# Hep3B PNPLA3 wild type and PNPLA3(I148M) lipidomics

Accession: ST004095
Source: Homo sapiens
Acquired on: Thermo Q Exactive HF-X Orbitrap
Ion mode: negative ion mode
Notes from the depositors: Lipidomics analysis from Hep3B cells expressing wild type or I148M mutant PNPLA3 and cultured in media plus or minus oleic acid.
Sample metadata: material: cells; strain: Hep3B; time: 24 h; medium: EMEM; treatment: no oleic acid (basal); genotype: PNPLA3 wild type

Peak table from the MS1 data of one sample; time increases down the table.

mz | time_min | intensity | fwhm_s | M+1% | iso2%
816.435 | 9.97 | 8.5e4 | 5 | - | -
940.455 | 9.97 | 8.4e4 | 9 | - | -
736.587 | 9.97 | 8.3e4 | 11 | - | -
664.477 | 9.97 | 7.7e4 | 7 | - | -
228.905 | 9.97 | 6.1e4 | 14 | - | -
1008.443 | 9.97 | 3.7e4 | 4 | - | -
763.562 | 9.98 | 1.0e5 | 9 | 64 | -
383.353 | 9.98 | 7.5e4 | 15 | - | -
831.647 | 9.98 | 5.8e4 | 15 | - | -
936.519 | 9.98 | 5.0e4 | 5 | - | -
312.172 | 9.98 | 4.8e4 | 7 | - | -
872.467 | 10.00 | 1.8e5 | 10 | 55 | -
300.096 | 10.00 | 8.8e4 | 20 | - | -
890.439 | 10.00 | 5.9e4 | 7 | - | -
295.228 | 10.01 | 5.0e4 | 8 | - | -
713.460 | 10.01 | 4.8e4 | 6 | - | -
264.934 | 10.01 | 4.8e4 | 6 | - | -
595.326 | 10.01 | 4.4e4 | 14 | - | -
830.495 | 10.03 | 1.7e5 | 8 | - | -
676.492 | 10.03 | 1.2e5 | 11 | 37 | -
747.564 | 10.03 | 7.1e4 | 13 | - | -
724.498 | 10.03 | 4.7e4 | 7 | - | -
529.390 | 10.04 | 8.8e4 | 4 | - | -
329.032 | 10.04 | 6.9e4 | 15 | - | -
876.501 | 10.04 | 5.1e4 | 6 | - | -
848.467 | 10.04 | 5.0e4 | 4 | - | -
862.560 | 10.06 | 2.7e5 | 11 | 61 | -
730.548 | 10.06 | 2.4e5 | 10 | 45 | -
831.493 | 10.06 | 1.8e5 | 3 | - | -
1562.041 | 10.06 | 1.1e5 | 7 | 93 | -
1513.027 | 10.06 | 7.1e4 | 7 | - | -
813.557 | 10.06 | 5.1e4 | 7 | - | -
344.979 | 10.07 | 8.8e4 | 47 | - | -
960.520 | 10.09 | 3.1e5 | 12 | 68 | -
214.437 | 10.09 | 1.7e5 | 5 | - | -
785.536 | 10.09 | 1.5e5 | 7 | - | -
1588.056 | 10.09 | 1.1e5 | 6 | 107 | 69
239.092 | 10.09 | 4.9e4 | 12 | - | -
954.502 | 10.10 | 2.8e5 | 12 | 55 | -
766.529 | 10.10 | 2.1e5 | 6 | - | -
759.565 | 10.10 | 1.6e5 | 13 | 42 | -
926.592 | 10.10 | 1.5e5 | 10 | - | -
908.506 | 10.10 | 1.2e5 | 9 | - | -
1028.507 | 10.10 | 1.2e5 | 12 | 83 | -
1580.088 | 10.10 | 1.0e5 | 6 | - | -
206.392 | 10.10 | 8.2e4 | 10 | - | -
1740.062 | 10.10 | 7.5e4 | 5 | - | -
817.691 | 10.12 | 1.7e5 | 8 | - | -
814.516 | 10.12 | 1.6e5 | 13 | - | -
206.136 | 10.12 | 1.5e5 | 11 | - | -
841.535 | 10.12 | 1.1e5 | 12 | - | -
1022.490 | 10.12 | 1.1e5 | 12 | 99 | -
938.525 | 10.12 | 1.0e5 | 9 | - | -
206.013 | 10.12 | 5.6e4 | 8 | - | -
824.979 | 10.13 | 2.4e5 | 12 | 63 | -
824.092 | 10.13 | 1.7e5 | 6 | - | -
1630.105 | 10.13 | 1.6e5 | 12 | - | -
845.519 | 10.13 | 1.6e5 | 7 | 54 | -
1538.040 | 10.13 | 1.3e5 | 10 | 68 | -
1672.077 | 10.13 | 1.3e5 | 10 | 122 | 71
818.679 | 10.13 | 9.3e4 | 12 | - | -
1848.210 | 10.13 | 9.0e4 | 7 | 146 | -
825.621 | 10.15 | 2.4e5 | 6 | - | -
214.441 | 10.15 | 2.0e5 | 12 | - | -
825.000 | 10.15 | 1.6e5 | 9 | 50 | -
206.142 | 10.15 | 1.4e5 | 12 | - | -
825.118 | 10.15 | 1.0e5 | 9 | 239 | -
206.387 | 10.15 | 8.3e4 | 12 | - | -
831.529 | 10.15 | 8.1e4 | 6 | - | -
302.833 | 10.15 | 7.4e4 | 21 | - | -
1022.663 | 10.16 | 2.6e5 | 6 | 66 | -
825.979 | 10.16 | 1.1e5 | 10 | - | -
780.480 | 10.16 | 1.1e5 | 16 | - | -
1632.109 | 10.16 | 9.7e4 | 9 | - | -
918.548 | 10.18 | 2.4e5 | 15 | 55 | -
1136.654 | 10.18 | 1.5e5 | 7 | - | -
1631.107 | 10.21 | 1.3e5 | 12 | - | -
398.372 | 10.21 | 5.5e4 | 15 | - | -
1519.050 | 10.22 | 1.2e5 | 13 | - | -
313.238 | 10.22 | 8.2e4 | 12 | - | -
297.162 | 10.22 | 7.2e4 | 31 | - | -
850.485 | 10.24 | 1.6e5 | 4 | - | -
872.537 | 10.24 | 1.1e5 | 10 | - | -
299.919 | 10.24 | 6.7e4 | 10 | - | -
703.511 | 10.24 | 6.5e4 | 10 | - | -
866.450 | 10.25 | 2.9e5 | 8 | 46 | -
791.544 | 10.25 | 1.1e5 | 7 | - | -
1584.022 | 10.25 | 9.0e4 | 5 | - | -
1492.037 | 10.25 | 9.0e4 | 6 | - | -
872.468 | 10.27 | 2.5e5 | 9 | 47 | -
1542.055 | 10.27 | 2.4e5 | 14 | - | -
736.127 | 10.27 | 2.2e5 | 9 | - | -
1544.062 | 10.27 | 1.3e5 | 11 | - | -
838.541 | 10.27 | 1.1e5 | 6 | - | -
934.439 | 10.27 | 8.9e4 | 4 | - | -
241.996 | 10.27 | 8.4e4 | 7 | - | -
785.516 | 10.28 | 1.9e5 | 8 | 37 | -
214.134 | 10.28 | 1.4e5 | 141 | - | -
730.704 | 10.28 | 1.2e5 | 7 | - | -
742.350 | 10.28 | 1.1e5 | 8 | - | -
742.631 | 10.28 | 1.1e5 | 7 | - | -
1495.975 | 10.28 | 1.1e5 | 6 | - | -
1521.993 | 10.28 | 9.2e4 | 7 | - | -
1485.015 | 10.28 | 7.9e4 | 4 | - | -
820.455 | 10.28 | 7.7e4 | 9 | - | -
1500.005 | 10.30 | 2.6e5 | 6 | 133 | 55
736.873 | 10.31 | 1.2e5 | 9 | - | -
248.954 | 10.31 | 4.4e4 | 9 | - | -
722.589 | 10.33 | 1.3e5 | 10 | - | -
1511.029 | 10.33 | 1.0e5 | 7 | - | -
816.512 | 10.33 | 1.0e5 | 21 | - | -
735.582 | 10.34 | 2.4e5 | 21 | - | -
1543.058 | 10.34 | 2.0e5 | 15 | - | -
743.634 | 10.34 | 1.0e5 | 12 | - | -
730.581 | 10.34 | 9.6e4 | 5 | - | -
482.335 | 10.34 | 8.9e4 | 27 | - | -
744.598 | 10.34 | 8.5e4 | 22 | - | -
474.286 | 10.34 | 7.3e4 | 10 | - | -
815.652 | 10.35 | 2.3e5 | 15 | - | -
892.466 | 10.35 | 2.1e5 | 8 | - | -
1195.730 | 10.35 | 1.2e5 | 4 | - | -
756.406 | 10.35 | 8.4e4 | 4 | - | -
242.176 | 10.35 | 7.0e4 | 13 | - | -
1526.022 | 10.37 | 2.4e5 | 6 | 113 | 56
927.521 | 10.37 | 1.6e5 | 5 | - | -
762.129 | 10.37 | 1.4e5 | 7 | - | -
768.683 | 10.37 | 1.3e5 | 7 | - | -
249.978 | 10.37 | 9.8e4 | 36 | - | -
714.553 | 10.37 | 8.7e4 | 9 | - | -
1569.072 | 10.37 | 7.0e4 | 7 | - | -
683.611 | 10.37 | 6.2e4 | 13 | - | -
720.590 | 10.39 | 3.2e5 | 13 | - | -
815.508 | 10.39 | 2.6e5 | 7 | - | -
898.482 | 10.39 | 2.3e5 | 9 | 83 | -
727.645 | 10.39 | 2.0e5 | 21 | - | -
1537.047 | 10.39 | 1.6e5 | 4 | 69 | -
868.532 | 10.39 | 1.4e5 | 28 | - | -
702.505 | 10.39 | 1.3e5 | 21 | - | -
1512.030 | 10.39 | 1.0e5 | 8 | - | -
876.496 | 10.39 | 9.7e4 | 9 | - | -
762.883 | 10.39 | 9.4e4 | 7 | - | -
221.154 | 10.39 | 7.3e4 | 25 | - | -
686.476 | 10.40 | 2.1e5 | 10 | 40 | -
727.600 | 10.40 | 1.4e5 | 28 | 60 | -
893.469 | 10.40 | 1.1e5 | 8 | - | -
966.470 | 10.40 | 9.3e4 | 7 | - | -
294.179 | 10.40 | 9.3e4 | 30 | - | -
220.877 | 10.40 | 7.9e4 | 10 | - | -
219.878 | 10.40 | 7.2e4 | 11 | - | -
723.625 | 10.40 | 7.0e4 | 13 | - | -
816.656 | 10.41 | 1.4e5 | 12 | - | -
508.473 | 10.41 | 1.1e5 | 8 | - | -
241.996 | 10.41 | 9.2e4 | 10 | - | -
302.832 | 10.41 | 8.1e4 | 20 | - | -
859.585 | 10.43 | 2.0e5 | 16 | 50 | -
951.522 | 10.43 | 2.0e5 | 6 | 67 | -
721.585 | 10.43 | 2.0e5 | 14 | - | -
737.579 | 10.43 | 1.0e5 | 12 | - | -
796.592 | 10.43 | 9.5e4 | 16 | - | -
749.608 | 10.43 | 7.5e4 | 10 | - | -
329.032 | 10.43 | 7.0e4 | 13 | - | -
823.624 | 10.44 | 1.6e5 | 10 | - | -
1458.147 | 10.44 | 8.6e4 | 10 | - | -
544.450 | 10.44 | 8.6e4 | 5 | - | -
297.162 | 10.44 | 6.7e4 | 8 | - | -
740.518 | 10.46 | 1.9e5 | 11 | - | -
299.919 | 10.46 | 1.2e5 | 12 | - | -
271.016 | 10.46 | 7.9e4 | 9 | - | -
211.097 | 10.46 | 4.4e4 | 4 | - | -
760.558 | 10.47 | 2.3e5 | 8 | 39 | -
226.978 | 10.47 | 2.1e5 | 11 | - | -
795.588 | 10.47 | 1.6e5 | 18 | - | -
1094.684 | 10.47 | 1.4e5 | 8 | 88 | -
773.148 | 10.47 | 8.3e4 | 7 | - | -
839.613 | 10.47 | 8.1e4 | 9 | - | -
780.480 | 10.47 | 6.7e4 | 8 | - | -
767.300 | 10.47 | 6.6e4 | 8 | - | -
782.535 | 10.47 | 5.9e4 | 5 | - | -
344.979 | 10.47 | 4.9e4 | 8 | - | -
1549.077 | 10.47 | 3.8e4 | 4 | - | -
849.566 | 10.49 | 3.3e5 | 10 | - | -
701.496 | 10.49 | 3.2e5 | 8 | - | -
770.575 | 10.49 | 1.6e5 | 26 | - | -
909.507 | 10.49 | 1.5e5 | 7 | - | -
953.535 | 10.49 | 1.2e5 | 9 | - | -
888.559 | 10.49 | 1.1e5 | 6 | - | -
773.941 | 10.49 | 7.1e4 | 5 | - | -
228.905 | 10.49 | 6.8e4 | 7 | - | -
904.494 | 10.49 | 5.3e4 | 5 | - | -
212.910 | 10.49 | 4.6e4 | 6 | - | -
210.884 | 10.49 | 4.0e4 | 5 | - | -
699.617 | 10.50 | 1.4e5 | 13 | - | -
715.613 | 10.50 | 8.4e4 | 28 | - | -
841.628 | 10.50 | 7.8e4 | 10 | - | -
794.556 | 10.52 | 2.4e5 | 12 | - | -
485.000 | 10.52 | 7.7e4 | 28 | - | -
741.517 | 10.52 | 6.0e4 | 4 | - | -
842.524 | 10.53 | 3.2e5 | 12 | 39 | -
834.528 | 10.53 | 2.5e5 | 16 | - | -
811.582 | 10.53 | 1.6e5 | 34 | - | -
816.607 | 10.53 | 1.2e5 | 22 | - | -
856.532 | 10.53 | 8.2e4 | 9 | - | -
551.480 | 10.53 | 5.9e4 | 9 | - | -
806.495 | 10.55 | 2.7e5 | 9 | 46 | -
407.168 | 10.55 | 7.3e4 | 6 | - | -
708.490 | 10.55 | 6.9e4 | 3 | - | -
852.499 | 10.56 | 9.4e4 | 4 | - | -
728.525 | 10.56 | 7.0e4 | 11 | - | -
903.594 | 10.56 | 5.0e4 | 4 | - | -
818.495 | 10.58 | 1.3e5 | 5 | - | -
1488.080 | 10.58 | 9.9e4 | 8 | 96 | -
280.983 | 10.58 | 4.8e4 | 9 | - | -
707.487 | 10.59 | 2.1e5 | 6 | - | -
1476.098 | 10.59 | 1.8e5 | 6 | 101 | -
831.647 | 10.59 | 1.2e5 | 7 | - | -
257.176 | 10.59 | 5.6e4 | 10 | - | -
737.537 | 10.61 | 1.6e5 | 10 | 54 | -
945.511 | 10.61 | 1.1e5 | 13 | - | -
681.615 | 10.61 | 5.7e4 | 9 | - | -
877.524 | 10.62 | 2.8e5 | 11 | 56 | -
1487.079 | 10.62 | 1.3e5 | 8 | - | -
748.200 | 10.62 | 9.1e4 | 8 | - | -
844.596 | 10.62 | 8.0e4 | 11 | - | -
688.495 | 10.62 | 7.3e4 | 12 | - | -
1518.119 | 10.64 | 2.1e5 | 6 | 64 | -
742.633 | 10.64 | 1.4e5 | 14 | - | -
1478.102 | 10.64 | 1.3e5 | 6 | - | -
1443.112 | 10.65 | 3.0e5 | 6 | 102 | 40
747.937 | 10.65 | 2.2e5 | 8 | 41 | -
741.646 | 10.65 | 2.0e5 | 8 | - | -
747.176 | 10.65 | 1.7e5 | 8 | 73 | -
1504.114 | 10.65 | 5.9e4 | 9 | - | -
1511.085 | 10.67 | 1.1e5 | 7 | 129 | 93
798.650 | 10.67 | 6.6e4 | 10 | - | -
1553.127 | 10.68 | 3.0e5 | 9 | 107 | 55
534.489 | 10.68 | 2.7e5 | 8 | 27 | -
570.466 | 10.68 | 9.4e4 | 7 | - | -
864.577 | 10.68 | 9.3e4 | 5 | - | -
929.533 | 10.68 | 8.9e4 | 4 | - | -
482.335 | 10.68 | 8.1e4 | 10 | - | -
1025.253 | 10.70 | 1.3e5 | 5 | 82 | 72
1621.116 | 10.71 | 1.1e5 | 4 | - | -
854.573 | 10.73 | 1.9e5 | 8 | - | -
986.536 | 10.73 | 1.4e5 | 6 | - | -
820.571 | 10.73 | 1.0e5 | 7 | - | -
212.640 | 10.73 | 6.1e4 | 10 | - | -
481.332 | 10.74 | 2.4e5 | 16 | - | -
1656.120 | 10.74 | 2.1e5 | 6 | 98 | 54
980.519 | 10.74 | 1.2e5 | 5 | - | -
795.588 | 10.74 | 1.1e5 | 6 | - | -
851.028 | 10.74 | 6.0e4 | 3 | - | -
952.608 | 10.76 | 6.8e4 | 5 | - | -
212.645 | 10.76 | 6.7e4 | 7 | - | -
473.282 | 10.77 | 3.2e5 | 14 | - | -
722.617 | 10.77 | 2.5e5 | 13 | 54 | -
823.548 | 10.77 | 2.4e5 | 7 | - | -
1453.096 | 10.77 | 2.2e5 | 9 | 86 | -
686.476 | 10.77 | 2.1e5 | 6 | 44 | -
455.410 | 10.77 | 1.8e5 | 11 | - | -
481.462 | 10.77 | 1.2e5 | 18 | - | -
204.041 | 10.77 | 7.5e4 | 4 | - | -
840.531 | 10.77 | 7.0e4 | 4 | - | -
730.657 | 10.77 | 6.9e4 | 5 | - | -
815.651 | 10.79 | 2.6e5 | 11 | 47 | -
483.441 | 10.79 | 1.6e5 | 7 | - | -
397.368 | 10.79 | 1.5e5 | 10 | - | -
849.564 | 10.79 | 1.5e5 | 9 | - | -
467.447 | 10.79 | 1.3e5 | 11 | - | -
903.595 | 10.79 | 1.1e5 | 7 | - | -
545.347 | 10.79 | 9.8e4 | 6 | - | -
469.426 | 10.79 | 9.4e4 | 4 | - | -
325.184 | 10.80 | 2.3e5 | 6 | - | -
781.631 | 10.80 | 2.3e5 | 11 | - | -
732.496 | 10.80 | 1.9e5 | 5 | - | -
724.493 | 10.80 | 1.4e5 | 4 | - | -
214.439 | 10.80 | 1.3e5 | 5 | - | -
485.273 | 10.80 | 1.2e5 | 4 | - | -
806.541 | 10.80 | 1.1e5 | 8 | - | -
914.577 | 10.80 | 1.0e5 | 7 | - | -
242.176 | 10.80 | 9.5e4 | 7 | - | -
1559.099 | 10.80 | 8.7e4 | 6 | - | -
233.930 | 10.80 | 6.1e4 | 9 | - | -
560.228 | 10.82 | 3.3e5 | 6 | - | -
557.229 | 10.82 | 2.6e5 | 6 | - | -
473.344 | 10.82 | 2.0e5 | 5 | - | -
479.351 | 10.82 | 1.8e5 | 7 | - | -
439.415 | 10.82 | 1.8e5 | 23 | - | -
559.227 | 10.82 | 1.7e5 | 6 | - | -
453.431 | 10.82 | 1.6e5 | 15 | - | -
1488.166 | 10.82 | 1.6e5 | 6 | 96 | -
511.326 | 10.82 | 1.5e5 | 3 | - | -
411.384 | 10.82 | 1.5e5 | 7 | - | -
264.934 | 10.82 | 1.4e5 | 7 | - | -
743.594 | 10.82 | 1.3e5 | 7 | - | -
821.531 | 10.82 | 1.2e5 | 9 | - | -
553.337 | 10.82 | 1.1e5 | 4 | - | -
206.972 | 10.82 | 1.1e5 | 15 | - | -
285.207 | 10.82 | 8.0e4 | 10 | - | -
562.229 | 10.83 | 2.9e5 | 6 | - | -
531.350 | 10.83 | 1.6e5 | 6 | - | -
745.505 | 10.83 | 1.4e5 | 9 | - | -
785.648 | 10.83 | 1.4e5 | 9 | - | -
297.153 | 10.83 | 1.2e5 | 8 | - | -
339.200 | 10.83 | 1.0e5 | 6 | - | -
313.238 | 10.83 | 9.6e4 | 10 | - | -
297.162 | 10.83 | 8.8e4 | 14 | - | -
501.268 | 10.83 | 7.4e4 | 4 | - | -
734.538 | 10.84 | 2.6e5 | 4 | - | -
830.599 | 10.84 | 2.3e5 | 4 | - | -
735.582 | 10.84 | 1.9e5 | 9 | 75 | 34
880.487 | 10.84 | 1.6e5 | 11 | - | -
864.555 | 10.84 | 1.5e5 | 4 | - | -
831.647 | 10.84 | 1.2e5 | 13 | - | -
886.505 | 10.84 | 1.1e5 | 12 | - | -
715.614 | 10.84 | 1.0e5 | 8 | - | -
265.148 | 10.84 | 9.9e4 | 5 | - | -
1501.147 | 10.84 | 9.5e4 | 4 | - | -
699.616 | 10.84 | 8.0e4 | 7 | - | -
822.530 | 10.86 | 3.1e5 | 7 | - | -
1462.070 | 10.86 | 2.9e5 | 4 | 96 | -
1447.124 | 10.86 | 2.6e5 | 4 | 92 | -
1465.075 | 10.86 | 1.6e5 | 8 | - | -
902.591 | 10.86 | 1.5e5 | 12 | - | -
763.889 | 10.86 | 1.1e5 | 4 | - | -
783.519 | 10.86 | 1.0e5 | 8 | - | -
768.681 | 10.87 | 2.9e5 | 10 | - | -
898.483 | 10.87 | 2.7e5 | 6 | 54 | -
756.409 | 10.87 | 2.7e5 | 9 | - | -
1568.068 | 10.87 | 2.5e5 | 5 | 84 | 46
893.469 | 10.87 | 1.4e5 | 6 | - | -
1536.025 | 10.87 | 1.3e5 | 4 | - | -
769.700 | 10.87 | 1.2e5 | 6 | - | -
1594.082 | 10.87 | 1.1e5 | 4 | - | -
756.558 | 10.89 | 1.3e5 | 11 | - | -
757.398 | 10.92 | 1.3e5 | 6 | - | -
1552.039 | 10.93 | 2.5e5 | 6 | 113 | -
864.573 | 10.93 | 2.4e5 | 23 | - | -
912.520 | 10.95 | 1.6e5 | 8 | - | -
1562.041 | 10.95 | 1.6e5 | 4 | - | -
302.827 | 10.95 | 1.3e5 | 16 | - | -
783.906 | 10.98 | 2.5e5 | 17 | - | -
1582.104 | 10.98 | 1.9e5 | 11 | 72 | -
1576.075 | 10.99 | 2.7e5 | 10 | 94 | -
793.534 | 10.99 | 2.3e5 | 10 | - | -
879.590 | 10.99 | 1.9e5 | 7 | - | -
890.526 | 11.01 | 1.7e5 | 13 | - | -
302.832 | 11.01 | 1.7e5 | 26 | - | -
776.675 | 11.02 | 2.7e5 | 6 | - | -
841.578 | 11.02 | 1.6e5 | 10 | - | -
214.135 | 11.02 | 1.3e5 | 7 | - | -
771.269 | 11.04 | 2.4e5 | 17 | - | -
1641.094 | 11.05 | 2.2e5 | 6 | 137 | -
1570.084 | 11.06 | 3.2e5 | 6 | 97 | -
1533.087 | 11.06 | 1.6e5 | 9 | - | -
453.431 | 11.06 | 1.3e5 | 15 | - | -
802.515 | 11.08 | 2.1e5 | 5 | - | -
244.985 | 11.08 | 1.4e5 | 6 | - | -
840.573 | 11.09 | 2.5e5 | 16 | - | -
833.527 | 11.11 | 3.3e5 | 12 | - | -
722.536 | 11.11 | 2.6e5 | 10 | - | -
206.640 | 11.11 | 2.4e5 | 10 | - | -
816.530 | 11.11 | 2.1e5 | 10 | - | -
1532.090 | 11.11 | 2.0e5 | 10 | - | -
206.645 | 11.11 | 2.0e5 | 14 | - | -
206.891 | 11.11 | 1.5e5 | 9 | - | -
820.670 | 11.11 | 1.5e5 | 8 | - | -
819.678 | 11.12 | 3.1e5 | 10 | - | -
956.518 | 11.12 | 2.3e5 | 10 | - | -
776.412 | 11.12 | 2.2e5 | 14 | - | -
827.994 | 11.12 | 2.1e5 | 9 | - | -
1627.093 | 11.12 | 1.8e5 | 8 | - | -
929.608 | 11.12 | 1.7e5 | 9 | - | -
206.896 | 11.12 | 1.1e5 | 6 | - | -
481.331 | 11.14 | 1.1e5 | 6 | - | -
896.554 | 11.15 | 2.7e5 | 9 | - | -
1634.135 | 11.17 | 3.0e5 | 10 | 93 | 54
756.479 | 11.17 | 2.9e5 | 8 | - | -
214.134 | 11.17 | 1.5e5 | 7 | - | -
792.552 | 11.18 | 3.1e5 | 11 | - | -
921.566 | 11.18 | 1.8e5 | 8 | - | -
1616.087 | 11.21 | 2.8e5 | 5 | 141 | 58
1643.109 | 11.21 | 2.0e5 | 4 | - | -
1446.051 | 11.24 | 2.2e5 | 12 | 93 | -
836.582 | 11.24 | 1.9e5 | 10 | - | -
874.555 | 11.24 | 1.7e5 | 8 | - | -
1593.090 | 11.24 | 1.7e5 | 9 | - | -
920.564 | 11.25 | 2.7e5 | 14 | - | -
248.960 | 11.25 | 2.7e5 | 9 | - | -
734.497 | 11.25 | 1.8e5 | 10 | - | -
248.973 | 11.27 | 1.7e5 | 18 | - | -
481.332 | 11.28 | 2.0e5 | 26 | - | -
1454.022 | 11.30 | 3.1e5 | 7 | 98 | -
733.685 | 11.30 | 2.9e5 | 5 | - | -
899.566 | 11.31 | 3.3e5 | 8 | 47 | -
745.408 | 11.31 | 1.8e5 | 5 | - | -
325.184 | 11.33 | 2.2e5 | 16 | - | -
1592.088 | 11.33 | 2.1e5 | 17 | - | -
701.582 | 11.33 | 1.9e5 | 9 | - | -
1500.010 | 11.33 | 1.9e5 | 4 | - | -
762.600 | 11.37 | 2.8e5 | 8 | - | -
